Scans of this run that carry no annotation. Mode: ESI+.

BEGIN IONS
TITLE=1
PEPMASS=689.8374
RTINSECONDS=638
117.095 44
175.139 54
255.166 37
366.245 39
373.249 46
380.261 50
389.262 34
395.264 58
402.273 44
409.283 57
419.275 43
424.286 81
424.789 42
431.297 34
438.302 63
438.807 48
447.309 68
453.309 63
453.813 47
454.306 34
460.318 43
477.323 32
478.324 33
482.334 60
496.347 63
496.856 35
505.349 40
518.358 36
540.377 36
563.398 34
648.130 77
648.465 100
648.804 43
667.462 46
667.820 36
688.152 32
END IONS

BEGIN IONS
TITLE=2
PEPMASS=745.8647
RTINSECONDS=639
115.077 1
177.119 1
186.131 1
244.172 1
371.255 1
380.260 2
395.262 1
409.284 1
410.275 1
417.280 1
419.272 1
438.809 1
446.299 1
468.317 1
496.341 1
497.334 2
505.348 2
526.359 1
555.883 1
562.389 1
668.151 1
679.488 1
681.470 1
682.152 1
682.501 1
696.828 4
697.165 6
697.501 5
697.830 2
698.163 1
709.495 1
726.526 1
737.533 1
739.506 1
743.542 1
745.866 100
END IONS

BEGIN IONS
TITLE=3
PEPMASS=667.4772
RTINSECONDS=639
115.080 2
234.182 2
313.212 2
331.225 2
351.237 2
371.249 3
379.248 3
389.264 3
408.273 2
409.779 3
438.799 2
447.314 3
467.318 2
467.835 2
496.342 3
505.362 2
563.395 3
613.442 2
620.421 2
621.445 3
622.448 2
648.131 9
648.466 11
648.800 3
649.127 4
667.477 100
END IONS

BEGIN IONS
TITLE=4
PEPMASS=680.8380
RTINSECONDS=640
117.094 37
175.135 32
344.229 27
351.239 34
371.256 34
373.252 39
375.245 63
380.258 42
389.265 56
402.275 35
402.776 28
409.284 43
422.293 27
431.297 31
431.796 30
433.293 38
438.304 41
447.308 100
460.317 26
467.327 36
489.341 41
518.365 26
554.386 29
563.400 39
621.438 33
665.462 69
677.816 45
678.143 27
678.971 43
END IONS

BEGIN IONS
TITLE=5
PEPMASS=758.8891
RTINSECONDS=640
177.120 44
215.152 36
371.251 46
374.241 58
380.260 49
409.782 42
431.293 34
432.288 43
433.301 36
435.274 45
447.311 52
461.308 81
461.806 42
467.327 61
468.319 38
490.334 49
505.354 36
519.856 40
525.378 54
548.366 39
549.380 39
621.442 35
667.456 37
682.151 49
682.497 37
711.510 83
711.834 76
712.180 43
726.507 38
737.536 40
738.534 42
755.195 62
755.530 100
755.867 45
756.196 38
END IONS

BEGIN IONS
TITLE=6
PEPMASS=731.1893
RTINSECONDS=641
108.088 1
133.090 1
157.126 2
235.168 1
321.202 1
361.228 1
379.263 1
380.259 2
389.269 1
424.793 1
433.292 2
438.306 1
467.330 1
475.333 1
477.310 1
482.834 1
489.835 1
503.335 1
547.874 1
562.385 2
621.446 1
667.474 2
679.494 1
682.155 4
682.487 8
682.825 7
683.155 4
683.491 1
683.830 1
709.495 1
711.507 2
711.841 3
712.169 1
728.200 1
728.852 2
731.190 100
END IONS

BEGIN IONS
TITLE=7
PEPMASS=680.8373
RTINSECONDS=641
117.094 48
175.138 35
186.129 46
373.250 63
375.250 43
380.257 41
389.265 67
402.276 43
409.281 41
409.786 34
431.294 80
433.292 76
438.306 36
447.308 71
460.317 94
467.324 46
467.827 64
489.337 35
491.336 100
505.355 42
547.889 34
549.379 60
563.397 35
607.430 46
621.442 50
665.470 54
666.469 40
678.469 38
END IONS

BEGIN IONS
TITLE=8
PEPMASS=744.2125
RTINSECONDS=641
89.064 31
233.183 33
380.264 26
380.758 35
381.253 34
389.264 30
391.248 29
395.262 27
409.288 33
417.281 29
424.285 26
439.295 41
447.313 33
468.318 41
475.322 38
497.339 26
505.358 39
563.393 28
679.485 44
681.469 39
696.829 100
697.170 99
697.497 85
697.834 36
709.494 25
740.518 49
740.625 28
740.853 74
741.193 43
741.534 45
END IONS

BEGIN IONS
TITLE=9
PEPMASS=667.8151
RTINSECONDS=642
99.085 1
175.142 1
233.181 1
313.212 1
331.221 1
371.255 1
380.262 2
389.268 1
409.280 2
438.303 2
447.310 2
448.315 1
467.325 1
496.347 2
496.851 1
505.353 2
563.401 2
621.440 2
648.126 1
648.460 1
667.815 100
END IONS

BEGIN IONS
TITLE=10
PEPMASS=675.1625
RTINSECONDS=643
117.095 81
157.122 39
175.140 73
186.132 41
233.183 34
351.239 43
351.743 33
373.253 80
375.250 58
380.259 49
389.266 100
402.274 84
402.777 30
409.282 95
409.786 52
431.294 56
431.799 51
433.298 58
438.305 60
438.806 38
447.311 52
460.317 70
467.328 65
467.828 50
489.334 69
489.846 42
505.354 38
525.364 48
547.882 38
549.399 39
554.401 44
563.393 33
577.409 32
621.449 59
665.471 49
671.722 43
END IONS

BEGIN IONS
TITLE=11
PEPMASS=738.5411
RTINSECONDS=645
352.232 34
352.728 32
373.256 20
380.267 21
409.284 50
410.275 38
439.299 37
439.793 25
447.313 27
449.287 21
459.317 23
467.329 28
467.837 20
468.317 31
497.336 29
497.836 21
505.351 24
526.361 38
555.885 22
584.410 41
591.417 24
667.484 43
667.822 55
682.156 99
682.492 100
682.822 79
683.165 50
683.491 21
716.182 64
716.518 69
716.848 61
717.184 30
735.515 20
736.030 41
736.173 42
736.519 32
END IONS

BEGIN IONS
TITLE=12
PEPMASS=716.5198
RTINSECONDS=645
87.049 2
89.062 1
117.097 1
233.187 1
342.235 1
371.254 1
380.264 1
389.266 1
395.271 1
409.290 1
419.279 1
424.289 2
431.302 1
447.314 2
453.314 3
467.329 1
477.321 1
482.334 1
482.840 1
505.362 1
511.355 2
525.372 1
540.377 1
540.875 1
563.398 1
593.412 1
621.443 2
667.488 3
667.817 6
668.152 8
668.487 4
697.168 1
716.520 100
END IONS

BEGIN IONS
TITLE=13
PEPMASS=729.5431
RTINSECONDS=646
117.097 48
157.116 29
215.153 30
359.237 25
366.748 27
380.265 31
388.261 31
389.269 43
417.283 42
438.304 40
446.303 52
447.315 47
460.317 26
475.324 28
475.833 40
496.350 28
504.353 42
504.850 26
505.358 26
521.352 25
525.367 24
637.442 26
679.490 43
682.158 83
682.495 100
682.825 72
683.161 58
695.490 25
725.853 35
726.524 42
END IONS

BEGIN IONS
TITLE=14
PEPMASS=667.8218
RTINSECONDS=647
117.098 1
331.224 1
351.245 1
371.261 1
380.264 1
389.270 1
409.287 1
409.792 1
438.307 2
447.316 2
448.320 1
467.333 1
467.832 1
496.352 1
505.360 1
525.375 1
554.401 1
563.404 1
621.449 1
667.822 100
END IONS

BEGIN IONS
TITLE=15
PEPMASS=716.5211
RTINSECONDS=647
351.242 1
361.235 1
389.270 2
395.272 1
424.292 2
438.308 2
447.313 1
453.313 1
453.819 1
477.326 1
482.339 1
482.842 1
496.350 1
505.359 1
511.358 1
511.860 1
621.452 1
651.454 1
667.483 3
667.821 3
668.155 4
668.486 1
668.823 1
679.499 1
714.744 1
714.992 1
716.522 100
END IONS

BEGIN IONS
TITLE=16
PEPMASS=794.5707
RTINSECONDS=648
117.095 3
133.090 4
255.163 2
336.215 3
438.307 3
438.806 3
454.309 3
504.349 4
519.351 3
542.371 3
548.382 2
667.818 3
668.493 4
682.141 3
682.494 5
682.829 3
695.488 3
716.185 3
716.518 4
717.198 3
730.866 4
731.196 5
731.861 3
745.537 4
745.879 11
746.210 8
746.535 3
752.309 3
769.534 2
774.405 3
791.270 3
791.909 3
792.983 3
794.574 100
END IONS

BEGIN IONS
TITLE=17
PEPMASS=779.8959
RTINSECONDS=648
117.097 3
388.256 2
405.262 4
409.289 2
431.297 3
439.812 2
446.311 2
461.307 2
468.310 2
474.327 2
475.830 2
519.366 2
533.904 2
548.902 2
555.391 2
637.445 2
667.490 8
667.821 8
668.151 3
668.483 2
683.147 2
716.173 3
716.210 3
725.866 2
730.861 4
731.196 16
731.534 15
731.619 2
731.865 7
732.201 3
760.215 3
760.564 2
775.908 2
777.560 3
777.911 2
779.895 100
END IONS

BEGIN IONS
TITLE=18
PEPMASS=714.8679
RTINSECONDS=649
115.081 10
117.097 16
380.266 11
389.269 10
395.269 9
409.288 11
419.282 9
424.291 18
429.306 9
438.305 18
447.316 11
453.312 14
460.821 9
467.331 10
482.340 15
505.359 15
511.359 16
525.380 15
554.395 11
667.486 100
667.824 80
668.157 50
668.489 27
668.820 13
679.493 11
709.502 9
711.521 11
711.858 11
END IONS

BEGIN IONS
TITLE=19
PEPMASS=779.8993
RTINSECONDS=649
151.093 2
306.206 2
373.246 2
403.767 2
409.259 2
438.318 2
439.292 3
477.327 2
482.842 2
489.331 2
489.845 2
496.361 2
518.372 2
519.350 3
526.869 2
540.383 2
551.354 2
667.493 4
667.822 4
668.163 3
668.485 3
682.496 2
716.190 5
716.518 3
716.852 2
730.865 7
731.200 13
731.456 2
731.534 8
731.867 7
732.204 2
760.228 3
775.936 2
776.433 2
779.900 100
END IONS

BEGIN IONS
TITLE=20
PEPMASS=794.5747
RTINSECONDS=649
87.047 3
115.080 3
163.004 3
175.142 2
177.130 3
367.234 2
380.260 2
409.288 3
429.318 2
447.319 3
453.295 2
541.371 2
584.413 3
599.413 2
667.495 4
667.836 5
682.504 4
701.510 3
701.842 3
716.191 4
716.517 4
716.852 5
717.188 2
717.527 2
717.664 2
723.515 4
730.217 2
731.196 3
731.528 3
737.539 3
739.510 3
746.206 5
749.533 2
750.556 3
765.559 3
794.575 100
END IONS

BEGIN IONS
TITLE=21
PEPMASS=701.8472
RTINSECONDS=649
99.087 2
175.143 2
233.184 2
273.199 1
299.198 2
317.214 2
331.227 2
375.252 2
380.267 3
380.767 2
402.282 2
409.799 2
431.301 2
431.808 2
467.354 2
480.336 2
489.343 2
489.853 2
491.347 1
612.434 2
621.441 2
649.218 2
660.213 2
667.476 2
667.815 2
682.159 4
682.496 11
682.843 2
699.004 2
701.846 100
END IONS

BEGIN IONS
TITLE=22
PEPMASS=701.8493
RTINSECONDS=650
108.091 2
157.110 1
157.129 1
158.969 1
208.147 1
375.256 1
380.264 3
389.273 1
402.277 2
402.775 1
433.304 2
438.318 1
447.312 2
467.338 2
489.851 2
491.350 2
496.355 2
505.363 2
525.888 1
554.916 1
607.441 1
665.478 1
671.220 3
679.495 2
682.171 4
682.252 2
682.499 2
682.730 2
685.985 1
698.530 1
701.850 100
END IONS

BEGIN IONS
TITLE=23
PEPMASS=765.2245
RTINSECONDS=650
117.096 4
158.974 2
244.178 3
351.251 3
395.265 3
424.293 3
439.302 3
453.315 4
453.830 3
463.315 2
467.321 3
475.826 2
482.340 3
526.363 2
562.397 3
628.444 3
667.508 3
668.158 4
668.485 3
699.668 2
716.187 18
716.527 18
716.862 17
717.193 9
717.522 7
717.774 2
717.855 2
739.517 3
745.544 4
745.868 3
746.218 4
749.965 2
762.219 5
762.563 3
762.898 3
765.226 100
END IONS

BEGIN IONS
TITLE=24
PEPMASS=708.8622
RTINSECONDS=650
99.084 18
117.096 32
147.111 17
186.132 21
313.217 22
337.225 23
351.238 17
380.269 28
389.275 18
395.272 31
395.771 29
402.280 44
409.289 24
419.283 29
424.292 31
424.794 22
431.302 28
438.312 32
447.315 30
453.315 47
460.322 18
467.334 32
467.829 18
482.338 33
482.836 19
489.344 17
511.358 23
511.862 18
518.373 22
540.383 23
598.422 17
667.487 70
667.821 100
668.153 29
686.502 19
686.832 23
END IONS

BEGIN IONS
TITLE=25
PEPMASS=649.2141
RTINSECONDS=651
99.094 6
117.094 8
343.238 6
349.190 7
379.045 6
381.270 7
389.264 6
395.781 7
409.305 6
427.238 6
432.289 6
439.313 7
447.309 11
453.321 7
489.342 10
505.347 7
505.377 7
519.363 8
540.385 6
554.420 6
563.394 7
572.086 6
613.434 8
621.453 7
646.240 6
646.470 7
647.477 6
649.210 100
END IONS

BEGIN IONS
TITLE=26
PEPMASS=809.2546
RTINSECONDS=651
133.096 8
233.187 13
331.222 8
351.242 7
389.261 9
391.245 12
401.779 7
466.333 8
476.811 7
505.855 9
534.371 9
535.380 8
563.899 8
592.906 7
660.289 7
682.147 10
688.481 9
716.189 20
716.513 34
717.191 11
731.193 7
735.806 8
738.009 7
750.214 12
764.251 7
764.889 29
765.229 14
765.239 15
765.564 19
765.893 9
766.240 10
766.557 11
779.547 12
780.231 7
793.709 8
809.255 100
END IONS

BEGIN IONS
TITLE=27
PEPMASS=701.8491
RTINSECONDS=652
117.098 2
157.129 1
186.134 1
208.147 1
344.239 1
351.244 1
373.263 1
375.259 1
380.266 1
389.276 1
402.280 2
402.776 1
409.291 1
431.306 1
433.302 1
438.309 2
447.318 1
459.308 1
460.329 1
467.335 1
489.344 1
491.351 1
496.358 1
505.369 1
518.370 1
525.385 1
547.390 1
554.397 1
621.453 1
679.499 1
682.164 1
700.146 1
701.849 100
END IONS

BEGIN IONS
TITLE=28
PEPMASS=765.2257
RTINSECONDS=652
158.132 1
166.136 2
175.145 2
177.121 1
357.243 1
381.257 2
410.275 1
417.794 2
419.286 2
446.308 1
449.294 2
460.322 2
460.831 1
467.829 2
468.329 2
482.338 2
497.343 2
505.359 2
511.361 2
526.368 1
533.874 2
569.905 1
667.484 2
668.152 2
696.740 1
701.841 2
716.187 7
716.526 12
716.860 10
717.190 6
717.526 2
729.783 2
762.569 1
762.880 2
763.228 2
765.226 100
END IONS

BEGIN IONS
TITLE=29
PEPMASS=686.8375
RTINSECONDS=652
117.099 2
158.977 2
175.146 4
186.133 2
233.188 2
313.215 3
371.263 3
380.265 2
389.268 3
429.305 2
447.319 2
467.333 3
496.356 4
561.386 3
563.403 3
621.458 3
667.492 12
667.824 17
668.160 10
668.486 3
668.826 2
682.838 2
683.168 5
683.499 2
686.839 100
END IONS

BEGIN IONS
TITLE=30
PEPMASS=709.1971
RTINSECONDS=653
117.098 29
205.156 22
233.184 27
313.213 21
373.260 19
375.256 26
408.277 19
409.294 35
424.297 27
424.793 23
431.307 31
433.301 24
447.315 20
448.323 21
453.318 44
467.334 32
481.326 23
482.335 31
482.838 20
489.348 20
496.354 20
496.859 31
505.356 22
511.358 32
525.378 21
569.405 22
621.441 20
667.486 100
667.825 70
668.164 22
686.489 21
686.840 41
687.173 46
687.508 33
706.842 25
707.509 58
END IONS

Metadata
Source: Mus musculus
Instrument: maXis
Material: feces
Treatment: 6SL in drinking water
Method: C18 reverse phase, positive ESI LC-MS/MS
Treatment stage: Treatment
Time: day of treatment: d3
Repository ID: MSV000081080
